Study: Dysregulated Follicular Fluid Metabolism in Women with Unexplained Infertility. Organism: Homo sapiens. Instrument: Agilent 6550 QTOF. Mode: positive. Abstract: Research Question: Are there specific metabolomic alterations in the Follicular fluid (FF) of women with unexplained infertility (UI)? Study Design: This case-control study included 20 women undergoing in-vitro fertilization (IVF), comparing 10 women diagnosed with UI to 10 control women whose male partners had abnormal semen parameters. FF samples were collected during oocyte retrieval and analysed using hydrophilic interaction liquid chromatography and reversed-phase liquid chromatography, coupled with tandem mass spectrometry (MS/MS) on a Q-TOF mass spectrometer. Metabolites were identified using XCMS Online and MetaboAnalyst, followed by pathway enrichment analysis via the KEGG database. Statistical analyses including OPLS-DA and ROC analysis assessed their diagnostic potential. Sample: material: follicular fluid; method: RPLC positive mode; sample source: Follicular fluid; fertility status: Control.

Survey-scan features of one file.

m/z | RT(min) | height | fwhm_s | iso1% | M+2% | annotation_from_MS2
502.289 | 8.52 | 1.2e5 | 23 | 24 | 22 |
987.631 | 8.52 | 2.2e4 | 15 | 54 | - |
576.404 | 8.52 | 1.8e4 | 26 | 33 | - |
337.270 | 8.52 | 1.7e4 | 29 | 24 | - |
542.318 | 8.58 | 4.3e5 | 23 | 26 | - |
566.316 | 8.58 | 1.4e5 | 23 | 27 | - |
526.289 | 8.58 | 4.1e4 | 23 | - | - |
279.644 | 8.58 | 2.8e4 | 20 | 29 | - |
558.289 | 8.58 | 1.9e4 | 23 | 40 | 18 |
520.337 | 8.63 | 8.8e6 | 23 | 32 | - | LPC 18:2, C26H50NO7P [M+H]+
544.335 | 8.63 | 4.0e6 | 23 | 29 | - | LPC 20:4, C28H50NO7P [M+H]+
502.323 | 8.63 | 8.9e4 | 21 | 26 | - |
526.321 | 8.63 | 3.0e4 | 17 | - | - |
228.229 | 8.63 | 2.0e4 | 32 | 16 | - |
539.308 | 8.63 | 1.7e4 | 23 | 60 | - |
568.335 | 8.67 | 3.8e5 | 26 | 31 | - |
989.646 | 8.67 | 4.0e4 | 21 | 52 | - |
454.288 | 8.67 | 3.0e4 | 29 | 24 | - | LPE 16:0, C21H44NO7P [M+H]+
508.334 | 8.67 | 2.3e4 | 32 | 30 | - |
527.311 | 8.67 | 1.9e4 | 19 | 57 | - |
184.071 | 8.76 | 2.2e5 | 76 | 6 | 1 | C5H15NO4P+
424.338 | 8.76 | 7.0e4 | 33 | 27 | - |
977.646 | 8.76 | 2.1e4 | 21 | 52 | 15 |
267.644 | 8.81 | 2.0e4 | 50 | 24 | - |
991.665 | 9.01 | 3.8e6 | 29 | 53 | 16 |
478.325 | 9.15 | 3.7e5 | 45 | 22 | - | C24H49NO6P+
515.308 | 9.15 | 3.0e4 | 45 | 56 | - |
762.972 | 9.15 | 1.8e4 | 35 | 74 | - |
496.339 | 9.19 | 1.2e7 | 52 | 39 | 6 | LPC 16:0, C24H50NO7P [M+H]+
400.337 | 9.19 | 6.8e4 | 34 | 25 | - |
104.106 | 9.24 | 7.3e4 | 88 | 6 | - |
977.682 | 9.24 | 5.1e4 | 24 | 45 | 13 |
975.668 | 9.24 | 4.8e4 | 25 | 48 | - |
459.243 | 9.24 | 4.6e4 | 27 | - | - |
534.290 | 9.24 | 3.1e4 | 45 | - | - |
522.351 | 9.30 | 4.9e6 | 30 | 27 | - | LPC 18:1, C26H52NO7P [M+H]+
518.318 | 9.30 | 7.3e5 | 38 | 25 | - | LPC 16:0, C24H50NO7P [M+Na]+
570.350 | 9.30 | 1.7e5 | 29 | 28 | - |
282.276 | 9.30 | 4.1e4 | 36 | 22 | - |
242.245 | 9.30 | 1.8e4 | 26 | 17 | - |
528.320 | 9.30 | 1.7e4 | 28 | 49 | - |
480.341 | 9.34 | 4.7e5 | 25 | 25 | - | C24H50NO6P [M+H]+
358.225 | 9.34 | 4.6e5 | 40 | 24 | 3 |
426.354 | 9.34 | 1.4e5 | 25 | 26 | - |
504.339 | 9.34 | 8.2e4 | 25 | 31 | - |
482.357 | 9.42 | 6.6e5 | 25 | 23 | 4 | LPC O-16:0, C24H52NO6P [M+H]+
510.352 | 9.42 | 6.5e5 | 22 | 25 | 4 |
572.366 | 9.42 | 2.1e5 | 22 | 28 | 6 |
399.321 | 9.42 | 3.2e4 | 28 | - | - |
508.372 | 9.46 | 4.8e5 | 23 | 24 | - |
548.365 | 9.46 | 2.4e5 | 23 | 28 | - |
397.306 | 9.46 | 1.3e5 | 19 | 27 | - |
456.238 | 9.46 | 5.7e4 | 29 | 33 | 6 |
532.332 | 9.46 | 4.1e4 | 22 | 27 | - |
530.352 | 9.46 | 3.0e4 | 19 | 35 | - |
483.323 | 9.46 | 3.0e4 | 16 | 17 | 10 |
341.301 | 9.46 | 2.6e4 | 29 | 23 | - |
331.223 | 9.46 | 2.3e4 | 29 | 24 | - |
331.259 | 9.46 | 1.8e4 | 23 | 22 | - |
256.261 | 9.50 | 1.3e6 | 20 | 17 | 1 | C16H34NO+
440.405 | 9.50 | 2.6e4 | 30 | 29 | - |
536.363 | 9.50 | 2.0e4 | 29 | 30 | - |
270.312 | 9.61 | 3.7e4 | 25 | 18 | - |
546.350 | 9.68 | 1.0e6 | 58 | 26 | - |
506.356 | 9.68 | 3.4e5 | 28 | 26 | - |
428.368 | 9.68 | 3.0e4 | 28 | - | - |
524.370 | 9.73 | 1.3e7 | 34 | 46 | 8 | LPC 18:0, C26H54NO7P [M+H]+
487.275 | 9.73 | 4.5e4 | 34 | 22 | - |
543.339 | 9.73 | 4.2e4 | 22 | 56 | - |
333.275 | 9.73 | 3.4e4 | 28 | 25 | - |
805.019 | 9.73 | 2.0e4 | 20 | 87 | - |
281.660 | 9.73 | 1.9e4 | 26 | 31 | - |
550.380 | 9.78 | 1.1e5 | 21 | 27 | - | C28H57NO7P+
310.307 | 9.78 | 2.2e4 | 61 | - | - |
270.276 | 9.84 | 9.3e4 | 34 | 18 | - |
540.421 | 9.84 | 4.2e4 | 28 | 30 | 9 |
562.321 | 9.84 | 3.8e4 | 34 | 28 | 12 |
372.241 | 9.89 | 6.8e5 | 35 | 27 | 3 | C25H30N3+
470.255 | 9.93 | 1.8e5 | 27 | 34 | 5 |
510.387 | 9.93 | 1.7e5 | 27 | 27 | 5 | LPC O-18:0, C26H56NO6P [M+H]+
298.307 | 9.93 | 1.0e5 | 25 | 18 | - |
326.338 | 9.93 | 9.8e4 | 19 | 23 | - |
413.262 | 9.93 | 6.8e4 | 21 | 23 | - |
538.382 | 9.93 | 4.9e4 | 25 | 30 | - |
359.291 | 9.93 | 4.0e4 | 25 | 28 | - |
714.382 | 9.93 | 2.2e4 | 21 | 38 | - |
637.301 | 9.99 | 3.3e6 | 17 | 34 | 7 |
659.282 | 9.99 | 2.5e5 | 17 | 30 | 6 |
581.238 | 9.99 | 1.6e5 | 17 | 27 | 23 |
654.326 | 9.99 | 1.3e5 | 21 | 53 | 14 |
920.585 | 9.99 | 1.2e5 | 14 | 52 | 15 |
391.280 | 9.99 | 9.1e4 | 21 | 24 | 24 |
149.022 | 9.99 | 5.8e4 | 26 | 8 | - |
436.338 | 9.99 | 5.4e4 | 30 | - | - |
491.366 | 9.99 | 1.9e4 | 25 | 34 | - |
266.281 | 9.99 | 1.9e4 | 17 | 23 | - |
284.293 | 10.03 | 3.1e6 | 21 | 17 | 2 |
682.358 | 10.03 | 2.7e6 | 21 | 37 | 8 |
974.632 | 10.03 | 1.4e5 | 15 | 58 | 20 |
668.342 | 10.03 | 1.2e5 | 21 | 52 | 13 |
530.427 | 10.03 | 8.1e4 | 15 | 34 | - |
621.304 | 10.03 | 5.7e4 | 18 | 35 | 8 |
696.368 | 10.03 | 3.9e4 | 21 | - | - |
536.402 | 10.03 | 3.2e4 | 30 | 55 | - |
561.406 | 10.03 | 2.5e4 | 24 | - | - |
447.342 | 10.03 | 2.3e4 | 44 | 32 | - |
425.375 | 10.03 | 1.8e4 | 24 | 42 | - |
469.384 | 10.03 | 1.8e4 | 21 | - | - |
376.256 | 10.08 | 1.4e5 | 89 | - | - | C21H34N3O3+
563.423 | 10.08 | 7.4e4 | 21 | - | - |
321.312 | 10.08 | 7.3e4 | 19 | 22 | - |
405.368 | 10.08 | 5.3e4 | 36 | 28 | - |
468.436 | 10.08 | 4.9e4 | 21 | 34 | - |
465.381 | 10.08 | 2.5e4 | 33 | 38 | - |
361.312 | 10.08 | 2.4e4 | 21 | 26 | - |
391.352 | 10.08 | 2.3e4 | 38 | 29 | - |
415.352 | 10.08 | 2.2e4 | 36 | - | - |
666.361 | 10.08 | 2.2e4 | 21 | 34 | - |
451.372 | 10.08 | 2.0e4 | 30 | 31 | - |
501.388 | 10.08 | 2.0e4 | 30 | 40 | - |
303.301 | 10.08 | 1.7e4 | 19 | - | - |
338.339 | 10.13 | 1.6e6 | 18 | 24 | - |
315.229 | 10.13 | 4.0e5 | 60 | 20 | - | C21H31O2+
340.353 | 10.13 | 1.2e5 | 18 | 18 | - |
568.453 | 10.13 | 1.0e5 | 18 | 33 | 9 |
586.498 | 10.13 | 6.7e4 | 24 | 35 | - |
575.482 | 10.13 | 6.5e4 | 15 | 34 | - |
521.415 | 10.13 | 5.7e4 | 27 | 39 | - |
360.320 | 10.13 | 5.5e4 | 21 | - | - |
675.669 | 10.13 | 3.5e4 | 15 | 45 | - |
503.404 | 10.13 | 3.4e4 | 33 | 32 | - |
584.482 | 10.13 | 2.9e4 | 30 | 41 | - |
473.313 | 10.13 | 2.7e4 | 15 | 36 | - |
407.381 | 10.13 | 2.5e4 | 27 | 28 | - |
437.350 | 10.13 | 2.1e4 | 33 | 25 | - |
477.388 | 10.13 | 2.1e4 | 30 | 47 | - |
517.382 | 10.13 | 1.9e4 | 27 | - | - |
552.398 | 10.19 | 6.4e4 | 24 | 32 | - | LPC 20:0, C28H58NO7P [M+H]+
383.396 | 10.19 | 6.0e4 | 18 | 25 | - |
354.369 | 10.19 | 4.6e4 | 18 | 24 | - |
519.398 | 10.19 | 4.4e4 | 24 | - | - |
562.418 | 10.19 | 4.0e4 | 27 | - | - |
433.362 | 10.19 | 3.1e4 | 33 | 31 | - |
449.358 | 10.19 | 3.1e4 | 30 | 35 | - |
421.360 | 10.19 | 2.7e4 | 29 | 31 | - |
584.255 | 10.19 | 2.6e4 | 33 | - | - |
475.293 | 10.19 | 2.4e4 | 24 | 33 | - |
518.375 | 10.19 | 1.8e4 | 12 | - | - |
475.372 | 10.19 | 1.7e4 | 33 | 37 | - |
447.376 | 10.19 | 1.7e4 | 27 | 30 | - |
530.229 | 10.24 | 7.0e4 | 21 | 37 | 7 |
312.322 | 10.24 | 5.3e4 | 48 | 22 | - |
566.471 | 10.24 | 4.0e4 | 21 | - | - |
540.455 | 10.24 | 3.5e4 | 27 | - | - |
521.343 | 10.24 | 3.3e4 | 33 | - | - |
419.345 | 10.24 | 2.5e4 | 27 | 31 | - |
111.043 | 10.24 | 2.3e4 | 50 | - | - |
403.353 | 10.24 | 1.8e4 | 38 | - | - |
395.383 | 10.24 | 1.8e4 | 15 | - | - |
464.371 | 10.28 | 5.7e4 | 18 | - | - |
435.377 | 10.28 | 5.6e4 | 21 | 32 | - |
603.516 | 10.28 | 5.2e4 | 17 | 39 | - |
419.311 | 10.28 | 4.7e4 | 21 | 28 | - |
523.431 | 10.28 | 4.4e4 | 27 | - | - |
542.471 | 10.28 | 4.1e4 | 21 | - | - |
470.415 | 10.28 | 2.8e4 | 18 | 38 | - |
547.431 | 10.28 | 2.6e4 | 27 | - | - |
317.243 | 10.28 | 1.8e4 | 60 | - | - |
585.266 | 10.33 | 1.8e5 | 33 | 33 | 6 |
617.470 | 10.33 | 1.6e5 | 20 | 37 | - |
299.136 | 10.33 | 1.4e5 | 39 | 19 | - |
568.487 | 10.33 | 1.0e5 | 20 | 34 | - |
421.314 | 10.33 | 9.1e4 | 42 | 25 | 7 |
505.420 | 10.33 | 6.8e4 | 21 | 37 | 11 |
538.420 | 10.33 | 5.6e4 | 23 | 40 | - |
558.457 | 10.33 | 5.2e4 | 20 | - | - |
592.483 | 10.33 | 4.4e4 | 18 | - | - |
615.453 | 10.33 | 4.3e4 | 27 | 38 | - |
384.078 | 10.33 | 4.3e4 | 53 | 19 | - |
417.368 | 10.33 | 4.0e4 | 24 | 30 | - |
480.435 | 10.33 | 3.5e4 | 17 | 35 | - |
545.412 | 10.33 | 3.1e4 | 21 | 48 | - |
383.327 | 10.33 | 2.9e4 | 27 | 28 | - |
636.513 | 10.33 | 2.9e4 | 27 | 45 | - |
435.344 | 10.33 | 2.2e4 | 24 | - | - |
337.307 | 10.33 | 1.8e4 | 24 | - | - |
640.546 | 10.38 | 3.9e5 | 20 | 37 | - |
619.486 | 10.38 | 3.0e5 | 17 | - | - |
577.478 | 10.38 | 1.8e5 | 23 | 36 | - |
638.530 | 10.38 | 1.2e5 | 23 | 38 | - |
281.244 | 10.38 | 9.2e4 | 20 | 19 | - |
564.439 | 10.38 | 7.1e4 | 30 | 45 | - |
595.490 | 10.38 | 6.4e4 | 23 | - | - |
263.234 | 10.38 | 5.0e4 | 20 | 18 | - | C18H31O+
626.528 | 10.38 | 2.8e4 | 17 | 38 | - |
610.498 | 10.38 | 2.7e4 | 23 | 39 | - |
297.238 | 10.38 | 2.5e4 | 23 | - | - |
549.446 | 10.38 | 2.4e4 | 23 | - | - |
589.439 | 10.38 | 2.3e4 | 27 | - | - |
366.369 | 10.38 | 2.2e4 | 23 | 27 | - |
299.254 | 10.38 | 2.1e4 | 20 | - | - |
200.035 | 10.38 | 2.0e4 | 60 | - | - |
223.166 | 10.38 | 1.8e4 | 32 | - | - |
488.392 | 10.38 | 1.8e4 | 15 | - | - |
642.562 | 10.43 | 5.7e5 | 18 | 41 | 9 |
620.516 | 10.43 | 2.2e5 | 23 | 35 | - |
369.348 | 10.43 | 1.4e5 | 21 | 30 | 4 | C27H45+
575.463 | 10.43 | 1.3e5 | 21 | 37 | - |
368.421 | 10.43 | 1.1e5 | 23 | 28 | - |
614.529 | 10.43 | 9.1e4 | 23 | 38 | - |
579.492 | 10.43 | 8.5e4 | 21 | 37 | 11 |
612.514 | 10.43 | 6.8e4 | 20 | 35 | - |
591.454 | 10.43 | 5.9e4 | 26 | - | - |
557.451 | 10.43 | 5.6e4 | 20 | - | - |
573.445 | 10.43 | 4.5e4 | 20 | 39 | - |
628.545 | 10.43 | 4.1e4 | 18 | 34 | - |
594.497 | 10.43 | 4.0e4 | 23 | - | - |
551.462 | 10.43 | 3.7e4 | 21 | 43 | - |
597.443 | 10.43 | 3.6e4 | 18 | 40 | - |
251.198 | 10.43 | 3.3e4 | 33 | 18 | - |
567.457 | 10.43 | 2.5e4 | 24 | - | - |
419.383 | 10.43 | 2.5e4 | 27 | 29 | - |
245.224 | 10.43 | 2.4e4 | 20 | - | - |
437.393 | 10.43 | 2.1e4 | 20 | 35 | - |
253.250 | 10.43 | 2.0e4 | 20 | - | - |
327.249 | 10.43 | 2.0e4 | 24 | 23 | - |
482.451 | 10.43 | 1.8e4 | 23 | 34 | - |
588.512 | 10.43 | 1.7e4 | 21 | - | - |
279.229 | 10.48 | 1.4e5 | 29 | 19 | - |
596.518 | 10.48 | 1.3e5 | 18 | 44 | - |
559.466 | 10.48 | 1.2e5 | 26 | 36 | - |
647.506 | 10.48 | 1.0e5 | 18 | 37 | 13 | SM 30:1;O2, C35H71N2O6P [M+H]+
533.451 | 10.48 | 6.5e4 | 18 | 38 | - |
385.342 | 10.48 | 4.8e4 | 18 | 29 | - |
599.459 | 10.48 | 4.0e4 | 18 | 38 | - |
602.526 | 10.48 | 3.4e4 | 18 | - | - |
409.379 | 10.48 | 2.3e4 | 27 | 31 | - |
492.435 | 10.48 | 2.1e4 | 20 | - | - |
541.456 | 10.48 | 1.7e4 | 33 | - | - |
673.523 | 10.53 | 2.9e5 | 21 | 38 | - | SM 32:2;O2, C37H73N2O6P [M+H]+
622.535 | 10.53 | 2.1e5 | 15 | 35 | - |
561.482 | 10.53 | 8.4e4 | 24 | 37 | 12 |
862.617 | 10.53 | 7.5e4 | 14 | 45 | 14 |
590.449 | 10.53 | 7.4e4 | 24 | - | - |
616.544 | 10.53 | 6.5e4 | 20 | 41 | - |
593.472 | 10.53 | 5.6e4 | 35 | - | - |
884.599 | 10.53 | 5.5e4 | 18 | 46 | 15 |
570.502 | 10.53 | 3.7e4 | 24 | 41 | 24 |
609.274 | 10.53 | 2.8e4 | 57 | 34 | - |
601.474 | 10.53 | 2.2e4 | 18 | - | - |
535.465 | 10.53 | 2.1e4 | 21 | - | - |
598.534 | 10.57 | 1.2e5 | 14 | 35 | 10 |
624.549 | 10.57 | 1.2e5 | 14 | 35 | 24 |
661.521 | 10.57 | 3.9e4 | 18 | 43 | 12 |
516.422 | 10.57 | 3.7e4 | 24 | 33 | - |
700.560 | 10.57 | 2.6e4 | 9 | - | - |
379.350 | 10.57 | 2.5e4 | 30 | 25 | - |
682.556 | 10.57 | 2.4e4 | 18 | 49 | - |
553.476 | 10.57 | 2.1e4 | 18 | - | - |
517.454 | 10.57 | 2.1e4 | 24 | - | - |
543.473 | 10.57 | 1.7e4 | 36 | - | - |
429.369 | 10.62 | 4.1e5 | 20 | - | - | C29H49O2+
430.374 | 10.62 | 2.1e5 | 18 | - | - |
431.382 | 10.62 | 1.2e5 | 18 | 23 | - |
520.503 | 10.62 | 8.4e4 | 15 | 34 | 8 | C34H66NO2+
697.519 | 10.62 | 8.1e4 | 15 | 42 | - |
531.403 | 10.62 | 7.6e4 | 15 | 32 | 10 |
544.454 | 10.62 | 5.2e4 | 12 | - | - |
687.537 | 10.62 | 3.7e4 | 18 | 53 | - | SM 33:2;O2, C38H75N2O6P [M+H]+
699.535 | 10.62 | 3.1e4 | 18 | - | - |
355.280 | 10.62 | 2.3e4 | 15 | 26 | - |
165.089 | 10.62 | 2.1e4 | 24 | - | - |
675.539 | 10.67 | 2.2e6 | 18 | 39 | 10 |
723.535 | 10.67 | 1.4e5 | 15 | 41 | - | C39H77N2NaO6P+
568.422 | 10.67 | 1.0e5 | 12 | 42 | - |
592.465 | 10.67 | 1.0e5 | 21 | - | - | C32H67NO6P+
566.449 | 10.67 | 4.2e4 | 15 | - | - |
512.462 | 10.67 | 3.2e4 | 21 | 37 | - |
719.562 | 10.67 | 2.3e4 | 24 | 46 | - |
538.477 | 10.67 | 2.0e4 | 21 | 36 | - |
752.579 | 10.67 | 2.0e4 | 15 | 56 | - |
717.547 | 10.67 | 1.8e4 | 15 | 51 | - |
701.554 | 10.73 | 4.5e6 | 18 | 42 | - | SM 34:2;O2, C39H77N2O6P [M+H]+
689.554 | 10.73 | 4.9e5 | 15 | 40 | 9 |
774.556 | 10.73 | 4.0e4 | 21 | 47 | - |
798.557 | 10.73 | 3.8e4 | 18 | 42 | - |
586.431 | 10.73 | 1.9e4 | 15 | 38 | - |
678.501 | 10.73 | 1.8e4 | 12 | 41 | - |
184.072 | 10.77 | 3.7e5 | 18 | 5 | - |
537.531 | 10.77 | 1.9e5 | 12 | 37 | - |
725.550 | 10.77 | 1.7e5 | 18 | 39 | - |
727.567 | 10.77 | 1.1e5 | 18 | 38 | - |
715.567 | 10.77 | 2.6e4 | 12 | 49 | - |
452.478 | 10.77 | 2.2e4 | 15 | 38 | - |
282.276 | 10.77 | 2.2e4 | 15 | - | - |
582.587 | 10.77 | 2.1e4 | 12 | 41 | - |
703.570 | 10.82 | 6.4e6 | 19 | 44 | 11 |
730.533 | 10.82 | 1.8e5 | 15 | 38 | - | PC 32:2, C40H76NO8P [M+H]+
754.532 | 10.82 | 1.1e5 | 15 | 42 | - |
740.516 | 10.82 | 5.6e4 | 19 | 51 | - |
764.516 | 10.82 | 5.2e4 | 16 | 42 | - |
716.517 | 10.82 | 2.8e4 | 19 | - | - |
778.531 | 10.82 | 2.6e4 | 12 | 42 | - |
729.585 | 10.87 | 3.3e5 | 19 | 52 | 27 | SM 36:2;O2, C41H81N2O6P [M+H]+
756.547 | 10.87 | 2.1e5 | 16 | 43 | - |
708.506 | 10.87 | 2.0e5 | 13 | 44 | 10 |
780.547 | 10.87 | 1.6e5 | 19 | 44 | - | C44H78NO8P [M+H]+
663.447 | 10.87 | 8.6e4 | 13 | 43 | 10 |
732.546 | 10.87 | 6.8e4 | 19 | 36 | - |
724.523 | 10.87 | 5.7e4 | 10 | - | - |
804.545 | 10.87 | 4.1e4 | 21 | 44 | - |
748.522 | 10.87 | 3.6e4 | 17 | 50 | - |
565.560 | 10.87 | 2.9e4 | 13 | 37 | 8 |
717.582 | 10.87 | 2.9e4 | 13 | 42 | - |
742.531 | 10.87 | 2.3e4 | 12 | - | - |
480.508 | 10.87 | 1.7e4 | 13 | 34 | - |
806.564 | 10.93 | 5.2e5 | 22 | 50 | - | C46H80NO8P [M+H]+
744.549 | 10.93 | 4.2e4 | 17 | 41 | - | C41H79NO8P+
750.537 | 10.93 | 3.8e4 | 17 | 40 | - |
830.561 | 10.93 | 3.6e4 | 17 | 48 | - |
758.564 | 10.99 | 2.1e6 | 30 | 42 | - | PC 34:2, C42H80NO8P [M+H]+
782.564 | 10.99 | 1.9e6 | 27 | 46 | 29 |
752.552 | 10.99 | 2.3e4 | 22 | 47 | - |
808.578 | 11.13 | 2.2e5 | 38 | 40 | - |
466.529 | 11.13 | 1.9e4 | 17 | 33 | - |
766.567 | 11.20 | 5.7e4 | 35 | 43 | - | PC O-36:5, C44H80NO7P [M+H]+
463.443 | 11.20 | 2.0e4 | 20 | 31 | 5 |
768.582 | 11.27 | 9.2e4 | 32 | 43 | - | PC O-36:4, C44H82NO7P [M+H]+
494.560 | 11.27 | 3.7e4 | 16 | 34 | 7 |
792.582 | 11.27 | 2.1e4 | 35 | 47 | - |
742.566 | 11.27 | 1.8e4 | 43 | 47 | - | PC O-34:3, C42H80NO7P [M+H]+
522.592 | 11.39 | 4.0e4 | 19 | 35 | 9 |
760.579 | 11.46 | 5.9e5 | 53 | 42 | - |
794.599 | 11.46 | 9.7e4 | 47 | 44 | - | PC O-38:5, C46H84NO7P [M+H]+
734.563 | 11.46 | 4.2e4 | 41 | 42 | 10 |
757.614 | 11.51 | 2.5e4 | 47 | - | - |
744.582 | 11.51 | 2.0e4 | 42 | 48 | - |
810.595 | 11.64 | 1.2e6 | 35 | 48 | - | C46H84NO8P [M+H]+
832.575 | 11.64 | 2.0e4 | 59 | 49 | - | C46H84NNaO8P+
786.596 | 11.71 | 2.0e6 | 31 | 45 | - | PC 36:2, C44H84NO8P [M+H]+
836.610 | 11.71 | 2.5e5 | 24 | 48 | - |
834.594 | 11.71 | 1.9e5 | 32 | 47 | - | C48H85NO8P+
533.521 | 11.71 | 7.5e4 | 17 | 33 | 5 |
812.611 | 11.77 | 1.0e6 | 27 | 46 | 23 | PC 38:3, C46H86NO8P [M+H]+
788.610 | 11.77 | 8.1e5 | 23 | 40 | 10 |
796.615 | 11.77 | 2.8e5 | 24 | 46 | 22 |
838.625 | 11.77 | 2.5e5 | 23 | 45 | 13 |
762.593 | 11.77 | 1.8e5 | 27 | 37 | 8 |
822.630 | 11.77 | 1.0e5 | 23 | 47 | - | PC O-40:5, C48H88NO7P [M+H]+
809.644 | 11.77 | 5.0e4 | 34 | - | - |
772.614 | 11.77 | 4.4e4 | 23 | - | - |
820.614 | 11.77 | 4.0e4 | 31 | 48 | - |
746.599 | 11.77 | 3.3e4 | 31 | 43 | 29 |
770.596 | 11.77 | 3.1e4 | 47 | 40 | - |
811.663 | 11.82 | 7.7e5 | 36 | 67 | - | SM 42:3;O2, C47H91N2O6P [M+H]+
785.648 | 11.82 | 5.2e5 | 36 | - | - | SM 40:2;O2, C45H89N2O6P [M+H]+
759.631 | 11.82 | 2.5e5 | 29 | 62 | - | SM 38:1;O2, C43H87N2O6P [M+H]+
846.747 | 11.82 | 8.7e4 | 15 | 52 | - |
848.645 | 11.82 | 7.8e4 | 23 | 51 | - | PC O-42:6, C50H90NO7P [M+H]+
870.746 | 11.82 | 4.7e4 | 15 | 58 | - |
820.730 | 11.82 | 2.7e4 | 15 | 53 | - |
367.332 | 11.82 | 2.6e4 | 43 | 30 | - |
561.552 | 11.82 | 2.5e4 | 20 | 42 | 9 |
844.730 | 11.82 | 2.3e4 | 12 | 51 | - |
872.764 | 11.86 | 3.5e5 | 15 | 60 | - |
898.778 | 11.86 | 1.7e5 | 18 | 55 | - |
824.646 | 11.86 | 1.4e5 | 26 | 48 | 22 | PC O-40:4, C48H90NO7P [M+H]+
848.763 | 11.86 | 1.4e5 | 18 | 50 | - |
850.661 | 11.86 | 1.2e5 | 21 | 50 | - | PC O-42:5, C50H92NO7P [M+H]+
924.793 | 11.86 | 1.0e5 | 18 | 59 | - |
896.762 | 11.86 | 7.8e4 | 15 | 59 | - |
184.071 | 11.86 | 7.6e4 | 19 | 5 | - | C5H15NO4P+
922.777 | 11.86 | 3.5e4 | 18 | 55 | - |
886.778 | 11.86 | 3.3e4 | 18 | 58 | - |
874.661 | 11.86 | 3.0e4 | 26 | 58 | - |
822.745 | 11.86 | 2.8e4 | 19 | 49 | - |
599.497 | 11.86 | 2.6e4 | 15 | 38 | - |
948.792 | 11.86 | 1.7e4 | 15 | 61 | - |
549.481 | 11.86 | 1.7e4 | 15 | 37 | - |
900.795 | 11.90 | 4.8e5 | 21 | 59 | - |
926.809 | 11.90 | 1.5e5 | 24 | 56 | - |
876.677 | 11.90 | 1.0e5 | 37 | 56 | - | PC O-44:6, C52H94NO7P [M+H]+
773.645 | 11.90 | 8.5e4 | 38 | 58 | 16 | SM 39:1;O2, C44H89N2O6P [M+H]+
575.498 | 11.90 | 7.4e4 | 18 | 37 | - |
855.733 | 11.90 | 4.5e4 | 21 | 56 | - |
950.807 | 11.90 | 2.8e4 | 21 | 60 | - |
862.777 | 11.90 | 1.8e4 | 24 | 52 | - |
902.811 | 11.96 | 7.2e5 | 43 | 60 | - |
874.780 | 11.96 | 5.9e5 | 24 | 58 | - |
799.662 | 11.96 | 2.2e5 | 37 | 50 | - | SM 41:2;O2, C46H91N2O6P [M+H]+
601.513 | 11.96 | 7.7e4 | 18 | 35 | - |
857.750 | 11.96 | 5.1e4 | 18 | 50 | - |
888.793 | 11.96 | 4.9e4 | 36 | 57 | - |
551.497 | 11.96 | 3.1e4 | 21 | 38 | 7 |
876.795 | 12.02 | 5.1e5 | 30 | 54 | - |
928.824 | 12.02 | 1.4e5 | 46 | 55 | - |
577.514 | 12.02 | 1.1e5 | 19 | 36 | 12 |
850.778 | 12.02 | 1.1e5 | 27 | 48 | 24 |
603.528 | 12.02 | 5.6e4 | 19 | 36 | 23 |
952.823 | 12.02 | 2.8e4 | 50 | 59 | - |
